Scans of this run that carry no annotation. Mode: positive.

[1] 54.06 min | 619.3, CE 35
strong [above 40% of base peak]: m/z 468.2,469.1,471.2,497.3,602.4
medium [10-40%]: m/z 315.0,317.2,470.2,495.2,496.5
weak [below 10%]: m/z 211.3,285.3,301.3,303.0,316.1,318.1,345.0,346.1,453.0,458.2,573.9,601.8

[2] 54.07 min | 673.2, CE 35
strong [above 40% of base peak]: m/z 367.2,640.7,641.3,655.2
medium [10-40%]: m/z 355.2,383.2,433.5,453.8,454.4,493.4,501.7,511.3,522.3,524.4,529.7,532.2,567.8,575.4,637.8,654.2
weak [below 10%]: m/z 290.9,549.2

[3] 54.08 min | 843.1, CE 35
strong [above 40% of base peak]: m/z 618.2,665.6,779.3,835.2
medium [10-40%]: m/z 371.1,504.1,782.9,805.1,807.0,823.7,824.4,825.0

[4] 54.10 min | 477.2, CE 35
strong [above 40% of base peak]: m/z 229.1,459.3
medium [10-40%]: m/z 211.1,453.2,456.2
weak [below 10%]: m/z 168.9,171.0,185.1,193.0,201.3,313.1,347.3,373.3,381.9,399.2,403.0,415.4,417.2,428.6,441.3,451.0,461.8

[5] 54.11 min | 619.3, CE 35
strong [above 40% of base peak]: m/z 468.1,469.1,471.1,497.2,602.3
medium [10-40%]: m/z 315.1,316.2,317.5,346.2,470.1,494.2,495.1,496.0
weak [below 10%]: m/z 302.4,318.2,345.3,522.6,546.3,579.0,584.3,585.2,592.0

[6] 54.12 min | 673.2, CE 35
strong [above 40% of base peak]: m/z 339.1,367.2,454.0,494.2,521.9,640.9,655.3
medium [10-40%]: m/z 385.3,505.0,511.2,524.2,526.3,532.5,550.9,554.8,611.5,623.1,629.4,636.2,653.7,656.0,663.7

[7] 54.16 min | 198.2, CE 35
strong [above 40% of base peak]: m/z 68.9,80.9,82.8,92.9,94.9,96.9,107.0,110.9,121.0,180.0
medium [10-40%]: m/z 66.9,70.8,71.9,78.9,85.9,99.9,108.9,114.0,124.9,128.0,134.9,163.1

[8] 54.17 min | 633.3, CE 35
strong [above 40% of base peak]: m/z 510.2,601.3
weak [below 10%]: m/z 460.2,478.1,511.0,597.5,615.3

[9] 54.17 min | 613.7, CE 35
strong [above 40% of base peak]: m/z 595.2,603.9
medium [10-40%]: m/z 270.3,284.1,346.3,349.7,415.6,416.4,464.2,479.2,491.2,507.3,512.3,517.0,524.4,547.4,556.7,572.8,577.0,588.6,596.1,601.8

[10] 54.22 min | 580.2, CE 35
strong [above 40% of base peak]: m/z 253.1,270.8,294.8,383.1,400.6,562.2,562.9
medium [10-40%]: m/z 176.9,289.1,365.1
weak [below 10%]: m/z 225.3,306.9,319.3,459.9,496.3,498.3,502.5,521.6,535.1,561.1,563.8,567.0

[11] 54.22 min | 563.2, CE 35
strong [above 40% of base peak]: m/z 253.0,269.2,289.1,417.7,473.1,514.7,517.1,540.2,545.4
medium [10-40%]: m/z 189.2,213.2,270.4,313.0,355.0,371.2,383.4,409.1,431.3,449.2,477.2,487.7,505.1

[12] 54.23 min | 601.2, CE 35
strong [above 40% of base peak]: m/z 333.1,495.1
medium [10-40%]: m/z 582.7,583.4
weak [below 10%]: m/z 173.0,188.7,198.2,269.2,286.4,325.1,353.2,370.1,389.1,439.1,471.3,478.3,539.0,539.6,556.5,562.9,573.3,590.6

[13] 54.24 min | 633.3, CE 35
strong [above 40% of base peak]: m/z 510.2,601.1
weak [below 10%]: m/z 460.2,478.0

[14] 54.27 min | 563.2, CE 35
strong [above 40% of base peak]: m/z 177.0,196.0,253.1,289.0,293.4,365.2,371.1,391.3,437.0,461.5,489.9,544.6,545.4
medium [10-40%]: m/z 165.0,271.0,325.3,383.4,401.8,442.3,481.6,484.3,553.8

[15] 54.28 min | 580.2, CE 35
strong [above 40% of base peak]: m/z 177.0,253.0,270.9,294.8,383.2,400.7,562.1,562.9
medium [10-40%]: m/z 289.1,319.0,365.0,382.4,400.0
weak [below 10%]: m/z 270.3,277.2,306.7,313.0,314.3,337.1,347.0,369.0,564.2

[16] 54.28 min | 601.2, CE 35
strong [above 40% of base peak]: m/z 333.0,495.1
medium [10-40%]: m/z 582.1,583.3
weak [below 10%]: m/z 276.2,333.6,361.1,439.2,440.1,460.3,468.3,471.4,472.3,476.5,498.1,510.7,513.0,536.4,557.5,559.9,565.2,570.6

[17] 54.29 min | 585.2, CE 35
strong [above 40% of base peak]: m/z 317.1,479.1
medium [10-40%]: m/z 309.2
weak [below 10%]: m/z 255.1,455.2,512.8

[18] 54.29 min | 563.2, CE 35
strong [above 40% of base peak]: m/z 313.0,319.8,355.2,479.1,532.0,545.1,546.4,547.4
medium [10-40%]: m/z 193.6,230.8,270.9,271.5,277.3,281.2,309.2,403.5,415.4,474.8,503.1,528.9,539.1,563.2

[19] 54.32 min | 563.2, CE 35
strong [above 40% of base peak]: m/z 252.9,270.8,294.8,311.4,313.1,400.4,410.6,499.2,544.8,545.5,546.5,553.8
medium [10-40%]: m/z 167.2,176.9,212.7,277.0,288.6,382.9,384.7,516.5,517.8,533.8

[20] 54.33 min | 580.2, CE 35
strong [above 40% of base peak]: m/z 253.1,270.8,294.7,383.0,400.7,562.7
medium [10-40%]: m/z 176.9,289.1,319.0,365.1,399.9,561.6
weak [below 10%]: m/z 165.1,277.2,306.8,337.1,347.1,364.4

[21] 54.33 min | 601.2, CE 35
strong [above 40% of base peak]: m/z 333.0,495.2
medium [10-40%]: m/z 582.4,583.3
weak [below 10%]: m/z 253.2,278.8,307.1,308.2,309.2,325.3,327.3,439.0,450.5,453.6,460.4,471.2,480.3,483.3,527.3,554.9,567.3,574.6

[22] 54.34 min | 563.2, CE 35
strong [above 40% of base peak]: m/z 177.0,195.2,219.2,255.2,267.2,308.1,309.3,312.8,362.3,365.9,384.0,414.2,415.2,501.6,503.4,518.1,522.6,529.0,530.3,532.3,535.1,546.4

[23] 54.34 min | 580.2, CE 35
strong [above 40% of base peak]: m/z 401.6,563.1,563.8
medium [10-40%]: m/z 177.0,178.0,253.1,254.0,270.9,271.8,288.9,290.1,294.6,295.7,320.1,366.1,383.1,384.1,400.2,400.9,545.2,562.4
weak [below 10%]: m/z 278.1

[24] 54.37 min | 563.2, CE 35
strong [above 40% of base peak]: m/z 313.1,384.1,423.2,517.5,527.8,533.1,540.3,545.5,546.2,547.3
medium [10-40%]: m/z 177.0,253.2,270.6,310.3,342.4,343.1,371.3,382.1,407.4,460.3,471.2,474.1

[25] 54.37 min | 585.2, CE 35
strong [above 40% of base peak]: m/z 317.1,479.2
medium [10-40%]: m/z 309.1
weak [below 10%]: m/z 255.1,411.1,455.2,523.4

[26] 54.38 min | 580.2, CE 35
strong [above 40% of base peak]: m/z 401.6,563.1,563.8
medium [10-40%]: m/z 177.0,253.0,254.1,271.0,271.9,290.1,295.0,295.8,365.0,366.1,383.2,384.1,400.6,562.1
weak [below 10%]: m/z 178.0,270.3,289.1,347.3,499.1

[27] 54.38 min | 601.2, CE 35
strong [above 40% of base peak]: m/z 333.3,495.9
medium [10-40%]: m/z 308.2,334.2,365.0,460.5,473.3,479.5,566.1,584.3,592.9
weak [below 10%]: m/z 269.3,287.2,431.4,464.3,465.1,472.1,477.5,515.1,530.3,545.3,548.8

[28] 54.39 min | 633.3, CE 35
strong [above 40% of base peak]: m/z 510.2,601.2
weak [below 10%]: m/z 460.3,478.1,615.2

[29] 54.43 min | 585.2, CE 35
strong [above 40% of base peak]: m/z 317.0,479.1
medium [10-40%]: m/z 309.1
weak [below 10%]: m/z 255.1,455.2,566.9

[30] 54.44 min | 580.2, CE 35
strong [above 40% of base peak]: m/z 563.5
medium [10-40%]: m/z 176.8,177.8,253.1,254.1,270.8,272.0,289.4,294.6,295.6,320.1,365.3,366.2,384.3,401.1,401.8,561.8,562.7,564.1
weak [below 10%]: m/z 276.9,383.6,537.1

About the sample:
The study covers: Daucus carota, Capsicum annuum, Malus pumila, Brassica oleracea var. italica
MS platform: LTQ-FT (Thermo Fisher Scientific)
Sample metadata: tissue: fruit; organism: Cucurbita maxima; isolate: KDRI2022_SE62_KP014
Dataset: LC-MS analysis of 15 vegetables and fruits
